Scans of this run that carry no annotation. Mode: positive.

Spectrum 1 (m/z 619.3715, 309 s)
mass/charge Height
135.1145    64
139.1136    53
143.1092    52
147.1228    66
162.0650    62
173.0803    52
182.1297    72
211.1473    54
227.1358    100
231.1100    61
253.1646    68
256.0658    54
257.1454    57
275.2015    69
277.1772    55
299.1109    55
312.1217    56
333.1653    65
333.2125    57
367.2244    62
445.2503    53
503.2967    55
583.3428    62
596.8384    83
600.3110    70
600.3695    59
616.0183    53
617.3637    83

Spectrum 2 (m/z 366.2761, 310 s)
mass/charge Height
110.0712    47
135.0799    20
156.0742    100
156.1003    18
167.0762    19
167.1019    24
169.0968    19
177.0917    20
184.1312    17
194.0729    23
197.1145    21
200.0897    23
227.1230    16
231.0617    22
261.1842    22
273.1245    25
279.0703    17
291.1910    16
294.9823    16
305.1336    19
305.1683    16
307.1336    24
314.1786    19
327.1584    18
333.2488    19
337.6946    22
364.6803    23
366.2776    24

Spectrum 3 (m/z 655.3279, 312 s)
mass/charge Height
95.0512     27
97.0931     35
123.0808    36
125.0960    27
137.0950    29
155.0711    29
156.1101    31
183.1343    28
189.1143    32
223.1260    30
233.1330    28
258.1216    29
260.1344    29
313.1831    31
369.1466    29
413.1440    31
421.2160    30
428.2257    33
431.2754    33
438.2390    30
441.2822    29
480.1023    34
515.3105    36
604.3455    28
617.2816    29
637.3165    42
653.4131    28
655.3317    100

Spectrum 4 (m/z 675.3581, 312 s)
mass/charge Height
149.0968    62
152.1146    56
165.0982    54
213.1149    46
227.0629    54
237.1385    46
243.1209    57
247.1640    46
259.1478    47
277.1538    54
279.2294    52
352.8532    60
353.2492    52
375.1984    46
397.2173    73
477.2838    49
479.2663    58
487.2592    46
501.3270    47
603.2561    71
627.2640    63
639.3607    48
640.3328    50
642.4407    48
653.4417    53
655.4402    47
657.3586    100
673.3397    50

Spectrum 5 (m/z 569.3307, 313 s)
mass/charge Height
120.0888    26
127.1119    23
140.0671    21
149.1017    19
165.1314    23
173.0985    30
174.1384    24
193.1295    19
195.0933    20
227.1269    37
275.1848    24
282.7217    19
353.2455    21
360.2556    25
376.1386    25
398.8328    19
401.2104    20
451.2814    20
452.1771    20
461.2004    28
482.2914    24
516.3219    19
521.2846    27
539.4825    20
555.3473    28
567.2910    30
567.3406    27
569.3231    100

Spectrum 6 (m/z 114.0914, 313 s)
mass/charge Height
103.5012    10
114.0912    100

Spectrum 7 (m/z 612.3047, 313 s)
mass/charge Height
125.0960    21
143.1067    17
163.0814    22
179.0680    20
211.0944    22
214.1173    18
223.1290    21
225.9290    19
227.1498    21
282.1604    17
283.1564    21
297.1824    22
345.1288    17
357.1307    18
375.2023    18
375.2331    20
381.1674    21
383.2817    17
386.2218    18
401.2202    18
409.2218    19
423.1979    55
424.2073    19
437.2204    18
450.3233    18
609.3388    20
609.4044    25
612.3060    100

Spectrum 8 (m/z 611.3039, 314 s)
mass/charge Height
143.1139    10
151.1086    10
153.0872    10
161.1400    9
184.0744    10
195.1155    11
211.1453    11
217.1651    9
217.1973    11
227.1469    10
335.2221    10
354.2513    10
367.2280    12
368.3108    10
369.1926    10
423.1974    19
431.2796    10
439.2134    10
482.2260    11
484.2493    11
535.3240    10
541.3358    11
560.3714    10
567.0595    10
595.1977    10
608.3890    9
609.3876    14
611.3004    100

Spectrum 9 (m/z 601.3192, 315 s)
mass/charge Height
119.0952    35
123.0852    46
151.1110    36
169.0915    25
172.1112    27
184.0690    27
193.1682    29
207.1441    26
223.0755    25
227.1282    100
228.1216    25
237.1079    29
245.1380    26
247.9710    26
279.2327    26
291.1908    27
312.1601    30
321.2128    28
325.2228    26
397.2247    32
399.2234    33
413.2181    87
413.2693    30
415.2335    39
435.2767    31
479.2401    27
581.9540    26
583.3115    51

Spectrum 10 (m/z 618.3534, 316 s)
mass/charge Height
127.0961    21
129.0918    23
141.0924    25
169.0889    26
173.0932    27
181.1248    21
189.1222    25
227.1304    100
255.0677    23
267.9352    29
271.1828    30
277.1769    36
284.6905    25
305.1646    26
391.2180    24
397.2312    31
410.2639    25
413.2182    34
457.2172    26
489.0204    22
559.2753    23
583.3116    73
584.0372    22
584.3210    84
598.3638    21
601.3147    29
602.3346    25
605.3378    22

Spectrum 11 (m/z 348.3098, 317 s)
mass/charge Height
95.0802     12
99.0481     13
101.0564    15
102.0521    14
154.0997    19
187.0939    15
201.0890    17
204.0712    16
206.0041    15
211.0911    19
217.1327    15
233.0540    15
239.1017    14
243.2293    13
266.2198    19
278.9006    12
284.8850    18
294.2703    30
295.2842    13
311.0862    12
312.3005    12
315.2181    12
316.9161    20
330.3012    24
331.2988    14
332.2983    12
340.1792    13
348.3102    100

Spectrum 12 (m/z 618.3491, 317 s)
mass/charge Height
107.0851    78
125.0962    65
169.0914    64
173.0958    84
187.0947    75
209.1201    67
213.1497    80
217.1063    84
227.0688    74
227.1270    86
228.1335    64
228.9088    72
249.1462    65
271.1925    66
294.8727    64
317.2029    79
335.2292    65
397.2202    84
409.1854    71
413.2202    89
414.2194    100
421.2240    64
496.1325    68
506.2573    67
539.3115    66
583.3206    87
597.7997    78
615.3004    88

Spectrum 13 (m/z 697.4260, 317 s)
mass/charge Height
88.8696     28
125.0960    25
137.1020    28
143.1090    31
145.0969    25
152.1146    26
175.1524    25
221.2679    24
224.1456    28
225.1706    28
227.1257    26
237.1721    27
239.0956    24
277.2530    28
281.1727    24
285.2307    28
291.1941    39
311.1142    24
318.0815    25
319.1958    25
330.2973    34
395.2477    24
398.1738    35
507.2687    26
601.3580    24
688.2921    26
695.4016    36
697.4293    100

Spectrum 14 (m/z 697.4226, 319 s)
mass/charge Height
139.0877    23
140.0718    25
147.0792    25
163.1143    30
167.1068    26
177.0915    23
202.1419    23
207.1298    23
245.0588    25
263.0764    23
325.0865    26
331.2989    26
335.2110    23
361.2334    26
383.2737    23
439.2840    25
453.3190    26
465.1834    23
479.2313    28
503.3273    25
529.2027    24
579.3432    26
585.1907    26
615.7266    32
647.2463    24
662.3595    26
695.2910    32
697.4250    100

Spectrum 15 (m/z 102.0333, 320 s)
mass/charge Height
79.0164     69
79.0288     37
88.0240     100
97.0284     96

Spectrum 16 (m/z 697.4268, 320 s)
mass/charge Height
149.0725    13
153.0920    16
167.1145    15
171.1033    14
179.1823    17
185.1115    13
193.1046    19
199.1093    13
204.1422    15
256.1768    17
289.1723    16
341.0561    14
351.1225    16
355.1047    14
365.1773    13
372.2160    13
387.2224    14
425.2236    15
439.1881    15
459.3577    15
475.1882    15
485.2951    15
509.3174    23
535.2932    13
649.3265    17
694.2295    13
695.3933    19
697.4301    100

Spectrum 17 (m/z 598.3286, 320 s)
mass/charge Height
113.0981    21
123.1139    24
124.1217    24
131.0871    22
140.0694    25
162.0901    24
165.1236    22
182.1244    22
217.0902    24
219.1351    21
233.1542    24
261.1421    26
291.1296    22
294.3370    23
301.9675    22
353.2221    23
365.1887    24
393.2189    23
394.1853    24
407.1933    26
420.7018    28
423.1765    25
484.8572    22
561.3879    22
595.2943    25
595.3491    100
596.3486    53
598.3271    31

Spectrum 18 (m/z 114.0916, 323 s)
mass/charge Height
96.0812     19
114.0917    100

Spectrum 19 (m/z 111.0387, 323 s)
mass/charge Height
79.0147     75
87.0017     76
88.0171     77
99.0165     100
111.0421    72

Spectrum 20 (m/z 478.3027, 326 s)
mass/charge Height
97.0991     56
125.0950    62
133.1024    55
155.1107    60
163.1118    48
174.0781    49
174.0965    52
181.1249    65
198.8822    51
217.1006    55
227.1303    100
231.1038    48
233.1535    69
243.1364    50
249.2154    56
299.2070    49
308.2922    57
325.2229    64
325.2695    52
345.2248    56
345.6830    53
381.2062    50
387.2343    70
408.0685    51
431.0731    51
441.3353    58
444.2648    60
463.2690    55

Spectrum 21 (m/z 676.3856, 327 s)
mass/charge Height
109.0691    54
113.1319    54
153.0920    60
167.1042    53
171.1097    48
187.0776    55
188.1178    50
199.1065    55
202.8576    49
261.1132    53
277.1802    53
297.1472    55
318.3050    67
337.0990    77
345.1139    70
345.2321    85
358.9398    53
369.1504    54
387.2147    50
435.2103    53
453.2442    100
453.2767    52
454.2443    58
457.2554    67
571.3087    58
584.3158    52
673.4208    58
676.3851    71

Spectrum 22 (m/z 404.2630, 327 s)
mass/charge Height
123.1117    48
125.0954    57
135.0774    53
139.1088    40
143.1067    50
156.1150    49
171.1034    43
185.1169    43
189.1159    55
193.0825    43
193.1295    43
209.1518    50
221.1260    53
227.1281    100
267.1613    53
277.2166    70
289.1420    50
293.2082    50
337.1574    43
338.2022    49
348.1118    40
354.2362    40
363.1550    41
369.2320    97
369.2955    51
382.1771    70
387.2349    41
402.3300    49

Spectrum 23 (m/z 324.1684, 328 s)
mass/charge Height
93.0327     29
97.9904     28
107.0519    54
113.1002    30
133.1000    37
135.1190    32
139.0779    29
147.1178    25
151.0744    75
161.0590    100
170.0700    33
172.1112    30
173.0592    26
175.0735    44
176.0818    80
177.0899    46
179.0918    32
184.1337    26
185.0951    26
190.0798    29
235.1185    30
236.1162    26
243.1363    36
252.1203    32
259.1646    62
281.1060    27
295.1403    26
318.2304    29

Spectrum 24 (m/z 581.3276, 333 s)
mass/charge Height
95.0492     42
133.0840    40
143.1068    37
156.0232    49
164.0755    54
213.0685    40
216.1292    37
218.1564    37
221.1557    44
247.1422    37
249.1496    50
267.0380    44
267.1582    37
289.3011    41
306.1761    46
321.1025    41
330.1711    38
339.2085    37
341.2399    44
389.2007    42
427.2350    39
479.7888    37
489.2581    39
547.3452    37
549.5115    37
578.3660    44
579.3417    100
579.3807    82

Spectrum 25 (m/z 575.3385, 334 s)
mass/charge Height
91.0549     41
97.0286     43
99.0441     40
125.0952    43
167.0760    39
172.1008    39
185.1846    46
189.1092    57
197.1227    37
205.1206    36
207.1470    41
223.0963    39
227.1281    100
241.2122    39
245.1361    35
253.2043    45
261.1197    45
315.1175    43
337.1014    57
355.2210    40
363.1366    38
387.2696    38
407.2777    36
408.0685    39
415.2444    45
524.3710    43
542.3538    41
573.2993    38

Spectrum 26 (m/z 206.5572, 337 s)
mass/charge Height
105.0331    100
106.0365    7
111.0357    7
123.1183    16
160.9886    9
161.0087    8
165.9729    9
179.0017    33
179.9842    19
182.9917    9
195.0514    27
197.0132    36
202.0119    12
204.0552    18
205.0493    19

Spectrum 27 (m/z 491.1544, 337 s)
mass/charge Height
80.8918     4
105.0328    12
137.0927    3
149.0600    13
150.0604    5
160.9949    6
178.9968    7
197.0118    8
210.0814    4
249.0553    4
261.0168    4
285.0636    6
286.0783    4
307.2517    3
334.0963    100
335.0960    12
335.4149    4
345.0648    3
371.0799    10
376.2502    3
389.0883    4
394.0946    3
475.1077    18
475.1536    3
476.1126    5
477.1013    4
479.0834    3
479.1182    4

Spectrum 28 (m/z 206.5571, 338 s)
mass/charge Height
105.0350    100
185.0520    28
193.9619    8
195.0515    23
198.0112    23
204.0488    26

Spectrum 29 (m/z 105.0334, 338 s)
mass/charge Height
78.0405     43
105.0358    100

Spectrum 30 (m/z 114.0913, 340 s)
mass/charge Height
90.9487     6
90.9828     6
91.0170     4
91.1251     3
114.0928    100

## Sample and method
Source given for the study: Homo sapiens
Mass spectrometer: maXis
Preparation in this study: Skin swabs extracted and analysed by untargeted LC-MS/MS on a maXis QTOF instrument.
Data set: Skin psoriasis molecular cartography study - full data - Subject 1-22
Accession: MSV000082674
